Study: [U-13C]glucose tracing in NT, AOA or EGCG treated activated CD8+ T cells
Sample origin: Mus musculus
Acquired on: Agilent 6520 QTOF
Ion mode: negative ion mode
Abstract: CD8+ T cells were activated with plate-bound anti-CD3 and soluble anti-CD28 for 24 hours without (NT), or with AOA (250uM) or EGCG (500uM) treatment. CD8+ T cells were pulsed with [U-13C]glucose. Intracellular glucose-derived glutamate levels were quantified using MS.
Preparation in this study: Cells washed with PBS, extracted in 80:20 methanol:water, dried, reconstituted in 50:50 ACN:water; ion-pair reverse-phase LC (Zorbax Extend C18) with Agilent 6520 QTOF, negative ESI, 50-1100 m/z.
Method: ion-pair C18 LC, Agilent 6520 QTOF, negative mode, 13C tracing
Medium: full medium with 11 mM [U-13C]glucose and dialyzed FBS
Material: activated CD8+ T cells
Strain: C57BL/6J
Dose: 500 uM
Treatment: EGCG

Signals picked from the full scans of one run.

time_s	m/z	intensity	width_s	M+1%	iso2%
355	1262.096	1.6e3	6	-	-
355	858.386	3.7e3	7	-	-
355	617.555	3.5e3	7	-	-
355	588.575	3.4e3	6	-	-
355	592.572	2.8e3	7	-	-
355	1059.240	2.2e3	6	81	55
355	821.411	2.1e3	7	-	-
355	1057.243	1.9e3	5	-	-
355	1117.196	1.9e3	6	-	-
355	1115.202	1.6e3	6	102	-
355	1002.283	1.6e3	6	-	-
355	1382.012	1.6e3	6	50	70
355	967.307	1.3e3	6	-	-
355	156.878	1.3e3	7	-	-
355	1055.243	1.2e3	6	-	-
355	1379.013	1.2e3	6	-	-
355	764.450	3.9e3	6	-	-
355	883.365	3.6e3	6	81	-
355	646.536	3.5e3	6	-	-
355	508.634	3.2e3	3	-	-
355	911.346	3.1e3	6	-	-
355	274.792	2.8e3	7	-	-
355	1144.180	2.8e3	6	65	-
355	880.370	2.1e3	4	-	-
355	1084.224	2.0e3	6	-	-
355	594.581	1.5e3	7	-	-
355	1231.116	1.3e3	6	-	-
355	1407.992	1.2e3	6	92	-
355	795.428	4.2e3	6	-	-
355	793.430	4.1e3	6	-	-
355	825.407	3.9e3	6	-	-
355	1322.052	3.1e3	7	-	-
355	214.837	3.0e3	7	-	-
355	848.393	2.5e3	6	-	-
355	1204.137	2.2e3	6	72	-
355	1143.181	1.6e3	6	-	-
355	1316.060	1.4e3	6	-	-
355	709.489	1.3e3	6	-	-
356	566.590	4.4e3	6	-	-
356	735.470	3.9e3	6	-	-
356	913.343	2.6e3	6	-	-
356	971.302	2.6e3	6	-	-
356	450.697	2.3e3	1	-	-
356	1036.269	1.9e3	6	-	-
356	1233.117	1.5e3	6	106	92
356	1119.198	1.3e3	6	-	-
356	1438.971	1.2e3	6	-	-
356	1034.261	3.1e3	7	-	-
356	855.385	2.7e3	6	-	-
356	739.470	2.5e3	7	-	-
356	1324.051	2.4e3	6	-	-
356	1090.219	2.4e3	6	50	-
356	1326.051	1.7e3	6	-	-
356	944.325	1.7e3	6	75	-
356	1175.157	1.5e3	6	-	-
356	1208.137	1.4e3	7	-	-
356	742.473	2.4e3	7	-	-
356	973.304	1.9e3	7	-	-
356	1031.261	1.7e3	6	-	-
356	1003.285	1.5e3	7	-	-
356	655.539	1.2e3	7	-	-
356	916.344	2.9e3	7	-	-
356	860.396	2.4e3	7	-	-
356	652.535	2.3e3	6	-	-
356	623.557	2.2e3	7	-	-
356	799.433	1.8e3	7	-	-
356	683.522	1.6e3	3	-	-
356	595.583	1.6e3	5	-	-
356	654.543	1.5e3	6	-	-
356	866.411	1.4e3	1	-	-
357	572.618	4.4e3	1	-	-
357	630.578	4.2e3	1	-	-
357	626.576	4.1e3	2	24	-
357	456.701	3.7e3	2	-	-
357	688.537	3.6e3	1	-	-
357	806.453	3.5e3	1	-	-
357	686.540	3.3e3	2	-	-
357	808.454	2.5e3	1	-	-
357	744.491	2.4e3	1	-	-
357	862.409	2.3e3	2	-	-
357	574.617	2.3e3	1	-	-
357	1038.283	2.2e3	2	-	-
357	690.537	2.1e3	2	-	-
357	632.578	2.0e3	3	-	-
357	516.658	1.9e3	1	-	-
357	748.494	1.7e3	1	-	-
357	980.326	1.7e3	1	-	-
357	625.565	1.5e3	5	-	-
357	458.697	1.3e3	1	-	-
357	1042.290	1.2e3	1	-	-
357	334.792	4.4e3	1	-	-
357	520.695	3.6e3	1	-	-
357	578.653	3.0e3	1	-	-
357	392.749	3.0e3	7	-	-
357	638.610	2.9e3	1	-	-
357	160.915	2.5e3	1	-	-
357	162.912	2.3e3	1	-	-
357	636.606	2.2e3	1	-	-
357	524.686	2.1e3	1	-	-
357	340.783	1.8e3	2	-	-
